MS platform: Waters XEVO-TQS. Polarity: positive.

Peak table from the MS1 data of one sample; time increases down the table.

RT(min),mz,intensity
9.25,465.544,6.9e5
9.25,119.067,5.3e5
9.25,395.455,4.8e5
9.30,514.959,9.6e5
9.30,465.672,7.4e5
9.30,190.693,6.1e5
9.30,438.981,5.6e5
9.30,395.647,5.0e5
9.30,268.527,4.7e5
9.36,268.911,1.7e6
9.36,118.363,1.4e6
9.36,180.963,8.9e5
9.36,500.685,5.6e5
9.36,430.212,5.5e5
9.36,408.065,5.5e5
9.36,423.171,5.4e5
9.36,119.708,5.0e5
9.36,191.141,4.3e5
9.41,167.074,1.3e6
9.41,422.211,1.1e6
9.41,231.146,9.1e5
9.41,119.131,4.1e5
9.46,492.748,1.1e6
9.46,395.903,6.4e5
9.46,466.888,6.2e5
9.46,278.960,5.6e5
9.46,430.148,5.0e5
9.46,493.964,4.7e5
9.51,394.687,1.6e6
9.51,230.570,1.6e6
9.51,421.763,1.6e6
9.51,230.762,1.4e6
9.51,230.954,1.2e6
9.51,433.028,7.2e5
9.51,167.202,6.1e5
9.57,149.151,8.2e5
9.57,139.934,7.3e5
9.57,148.959,7.1e5
9.57,191.077,5.5e5
9.57,448.966,2.1e5
9.62,422.339,1.0e6
9.62,438.853,6.1e5
9.62,490.187,5.6e5
9.62,269.103,4.0e5
9.67,394.495,1.0e6
9.67,465.928,8.7e5
9.67,433.092,7.9e5
9.67,429.764,6.2e5
9.67,432.708,6.1e5
9.67,422.787,5.5e5
9.67,491.148,3.5e5
9.72,422.147,1.2e6
9.72,268.975,7.2e5
9.72,278.832,5.6e5
9.72,162.017,4.7e5
9.72,505.805,4.5e5
9.72,346.233,4.0e5
9.72,199.718,3.2e5
9.78,394.943,1.9e6
9.78,268.463,7.7e5
9.78,231.210,5.9e5
9.78,500.877,5.6e5
9.78,395.519,5.4e5
9.78,493.388,5.1e5
9.78,432.644,4.3e5
9.83,118.427,9.3e5
9.83,268.719,7.3e5
9.83,422.403,7.0e5
9.83,437.061,5.6e5
9.83,439.109,4.7e5
9.83,422.851,4.3e5
9.88,514.639,1.5e6
9.88,492.940,1.2e6
9.88,432.452,4.0e5
9.88,190.757,3.6e5
9.94,279.088,9.8e5
9.94,167.074,7.6e5
9.94,148.831,5.9e5
9.94,435.012,4.6e5
9.94,350.969,4.2e5
9.94,598.617,3.7e5
9.99,231.274,1.1e6
9.99,493.004,1.0e6
9.99,395.391,9.2e5
9.99,421.571,8.7e5
9.99,279.216,8.3e5
9.99,149.599,4.7e5
10.04,230.634,1.1e6
10.04,432.964,9.5e5
10.04,505.742,5.4e5
10.04,385.854,5.2e5
10.04,515.215,4.2e5
10.04,200.038,4.1e5
10.09,395.263,1.3e6
10.09,465.608,1.0e6
10.09,278.896,5.2e5
10.09,429.828,4.7e5
10.15,422.083,1.3e6
10.15,148.511,1.3e6
10.15,166.690,1.0e6
10.15,139.742,8.4e5
10.15,490.572,2.9e5
10.20,432.772,8.5e5
10.20,422.467,8.0e5
10.20,422.979,6.5e5
10.20,279.152,5.4e5
10.20,508.750,3.7e5
10.25,421.635,1.2e6
10.25,466.312,7.7e5
10.25,489.995,5.7e5
10.25,167.010,5.5e5
10.25,119.643,4.6e5
10.30,149.023,1.5e6
10.30,421.699,1.3e6
10.30,148.703,9.0e5
10.30,596.697,8.4e5
10.30,430.276,3.3e5
10.30,515.023,3.0e5
10.30,366.844,3.0e5
10.36,438.981,4.4e5
10.41,421.827,1.5e6
10.41,149.087,1.1e6
10.41,119.964,8.8e5
10.41,466.376,8.1e5
10.41,119.900,7.5e5
10.41,268.847,7.2e5
10.41,514.383,6.8e5
10.41,432.644,5.8e5
10.41,190.885,5.8e5
10.41,430.148,4.7e5
10.41,596.761,3.9e5
10.46,117.595,2.0e6
10.46,230.890,1.1e6
10.46,139.934,8.1e5
10.46,490.251,7.7e5
10.46,466.120,6.2e5
10.46,278.768,6.2e5
10.46,490.059,5.5e5
10.46,530.897,5.1e5
10.46,422.787,4.2e5
10.46,514.319,4.2e5
10.46,493.644,3.3e5
10.52,395.007,1.7e6
10.52,231.082,1.0e6
10.52,359.163,7.8e5
10.52,423.171,5.5e5
10.57,432.452,1.3e6
10.57,430.020,8.4e5
10.57,506.318,3.9e5
10.57,178.979,3.2e5
10.62,466.056,9.8e5
10.62,148.959,9.3e5
10.62,358.971,7.7e5
10.62,465.672,7.5e5
10.62,422.659,5.1e5
10.62,396.287,4.6e5
10.62,466.504,3.2e5
10.62,498.573,2.9e5
10.67,149.151,1.3e6
10.67,230.762,9.4e5
10.67,437.061,8.4e5
10.67,422.915,7.9e5
10.67,358.714,5.6e5
10.67,395.839,4.9e5
10.73,394.815,1.5e6
10.73,230.826,1.2e6
10.73,269.103,1.2e6
10.73,530.769,8.1e5
10.78,465.736,1.1e6
10.78,505.997,6.9e5
10.78,279.152,6.1e5
10.78,191.141,5.8e5
10.78,422.723,5.1e5
10.78,507.982,3.5e5
10.83,421.891,1.4e6
10.83,466.184,9.5e5
10.83,429.956,6.0e5
10.83,432.324,5.9e5
10.83,492.556,5.2e5
10.83,396.159,4.0e5
10.83,120.156,3.3e5
10.89,432.900,1.3e6
10.89,493.132,1.2e6
10.89,514.831,1.1e6
10.89,514.575,7.3e5
10.89,369.980,3.0e5
10.89,563.861,2.8e5
10.89,493.388,2.6e5
10.94,279.024,1.3e6
10.94,230.698,1.2e6
10.94,493.196,1.2e6
10.94,515.023,7.7e5
10.94,166.818,7.5e5
10.94,268.655,6.2e5
10.94,505.613,5.1e5
10.99,492.620,9.6e5
10.99,394.559,9.5e5
10.99,148.767,8.0e5
10.99,230.506,7.8e5
10.99,530.833,5.7e5
10.99,515.151,4.8e5
10.99,514.383,4.7e5
10.99,491.020,4.5e5
10.99,494.540,4.4e5
10.99,537.170,3.4e5
10.99,527.888,2.7e5
11.04,190.949,8.4e5
11.04,268.527,6.9e5
11.04,278.832,5.9e5
11.04,149.855,5.9e5
11.04,395.967,3.7e5
11.10,120.220,1.2e6
11.10,492.876,1.1e6
11.10,514.511,9.6e5
11.10,269.167,6.8e5
11.10,422.851,5.4e5
11.10,119.067,4.4e5
11.10,490.123,2.2e5
11.15,166.946,1.2e6
11.15,422.595,7.3e5
11.15,432.644,6.6e5
11.15,432.260,4.4e5
11.20,395.391,1.0e6
11.20,432.964,7.3e5
11.20,369.724,6.5e5
11.20,430.084,5.0e5
11.20,505.934,5.0e5
11.20,167.202,4.9e5
11.20,138.782,4.6e5
11.25,279.216,1.3e6
11.25,149.279,7.9e5
11.25,358.842,7.0e5
11.25,278.576,5.5e5
11.25,279.088,5.1e5
11.31,421.571,1.2e6
11.31,436.997,7.2e5
11.31,351.033,6.9e5
11.31,351.097,4.3e5
11.31,396.095,4.0e5
11.31,278.896,3.7e5
11.36,191.077,3.8e5
11.41,432.580,1.2e6
11.41,231.274,1.1e6
11.41,230.634,9.7e5
11.41,358.778,7.7e5
11.41,433.028,4.7e5
11.47,421.699,1.7e6
11.47,395.071,1.5e6
11.47,139.998,1.1e6
11.47,269.039,9.9e5
11.47,119.836,5.4e5
11.47,200.038,4.8e5
11.47,466.952,4.6e5
11.47,596.633,3.1e5
11.52,448.902,9.0e5
11.52,423.107,7.7e5
11.52,493.388,6.7e5
11.52,166.562,6.5e5
11.52,278.960,4.0e5
11.52,379.901,3.0e5
11.57,118.235,3.0e6
11.57,421.891,1.6e6
11.57,448.838,6.4e5
11.57,395.711,4.5e5
11.62,395.903,5.1e5
11.68,166.754,1.2e6
11.68,190.501,8.6e5
11.68,439.109,7.3e5
11.68,408.641,3.1e5
11.68,467.657,3.1e5
11.73,421.763,1.3e6
11.73,514.895,1.0e6
11.73,167.010,9.0e5
11.73,514.959,7.3e5
11.73,422.915,7.0e5
11.73,119.900,6.4e5
11.73,432.836,5.9e5
11.73,423.363,4.2e5
11.73,456.775,4.0e5
11.73,436.997,3.9e5
11.73,269.167,3.9e5
11.78,466.120,1.9e6
11.78,422.019,1.2e6
11.78,167.138,8.5e5
11.78,515.087,7.9e5
11.78,139.870,4.2e5
11.78,380.221,4.1e5
11.78,494.220,4.1e5
11.83,430.276,1.2e6
11.83,269.103,1.2e6
11.83,466.248,7.0e5
11.83,596.825,6.9e5
11.83,505.805,5.9e5
11.83,394.495,5.1e5
11.83,192.805,5.0e5
11.83,150.047,5.0e5
11.83,422.979,2.9e5
11.89,369.724,1.1e6
11.89,231.082,1.0e6
11.89,268.783,9.3e5
11.89,118.427,9.2e5
11.89,120.028,8.3e5
11.89,493.068,6.9e5
11.89,466.376,6.8e5
11.89,278.768,6.4e5
11.89,358.842,5.7e5
11.89,191.141,5.1e5
11.89,395.839,4.9e5
11.89,416.834,3.4e5
11.94,230.570,2.0e6
11.94,422.723,5.2e5
11.94,396.415,4.5e5
11.94,253.165,4.4e5
11.99,191.269,9.8e5
11.99,139.614,9.8e5
11.99,395.455,7.9e5
11.99,149.215,7.6e5
11.99,531.089,6.0e5
12.05,432.708,1.0e6
12.05,268.463,6.5e5
12.05,278.640,4.5e5
12.05,408.961,4.5e5
12.10,422.339,1.1e6
12.10,166.562,4.8e5
12.15,421.763,1.6e6
12.15,421.571,1.2e6
12.15,432.836,1.0e6
12.15,422.531,9.7e5
12.15,514.895,9.2e5
12.15,430.212,5.6e5
12.15,370.236,3.2e5
12.20,432.772,7.7e5
12.20,279.152,6.2e5
12.20,465.608,5.8e5
12.20,119.772,5.4e5
12.20,422.851,5.3e5
12.20,490.700,5.1e5
12.20,300.019,2.8e5
12.26,230.762,1.2e6
12.26,466.248,7.9e5
12.26,490.764,4.9e5
12.26,429.828,4.6e5
12.31,358.650,7.3e5
12.31,515.151,6.2e5
12.31,359.227,5.6e5
12.31,190.629,5.5e5
12.31,180.707,5.1e5
12.31,430.020,4.8e5
12.36,150.175,6.0e5
12.41,394.623,1.4e6
12.41,148.575,1.4e6
12.41,514.447,8.3e5
12.41,120.156,7.4e5
12.41,436.933,6.3e5
12.47,278.704,1.1e6
12.47,493.132,1.1e6
12.47,515.023,1.0e6
12.47,268.463,5.4e5
12.47,432.644,4.0e5
12.47,492.492,3.3e5
12.47,478.986,2.4e5
12.52,120.092,9.6e5
12.52,284.849,8.4e5
12.52,492.620,7.9e5
12.52,514.319,7.7e5
12.52,436.741,5.7e5
12.52,313.845,4.1e5
12.57,268.591,7.1e5
12.57,139.870,7.0e5
12.57,429.636,6.5e5
12.57,449.030,5.0e5
12.57,430.148,3.7e5
12.63,118.363,1.8e6
12.63,117.531,1.2e6
12.63,278.640,8.5e5
12.63,269.167,7.1e5
12.63,278.832,5.2e5
12.63,514.767,4.4e5
12.63,385.726,3.7e5
12.63,396.287,3.7e5
12.63,439.237,3.0e5
12.63,596.761,2.4e5
12.68,492.812,1.8e6
12.68,148.959,1.1e6
12.68,466.056,9.9e5
12.68,395.391,6.2e5
12.68,119.900,4.8e5
12.73,423.171,1.2e6
12.73,395.263,1.2e6
12.73,422.403,1.1e6
12.73,421.507,1.0e6
12.73,139.934,7.8e5
12.73,166.882,7.4e5
12.73,493.068,6.9e5
12.73,119.836,6.8e5
12.73,139.806,6.8e5
12.73,457.991,6.5e5
12.73,489.867,5.5e5
12.73,407.873,5.2e5
12.73,465.672,5.1e5
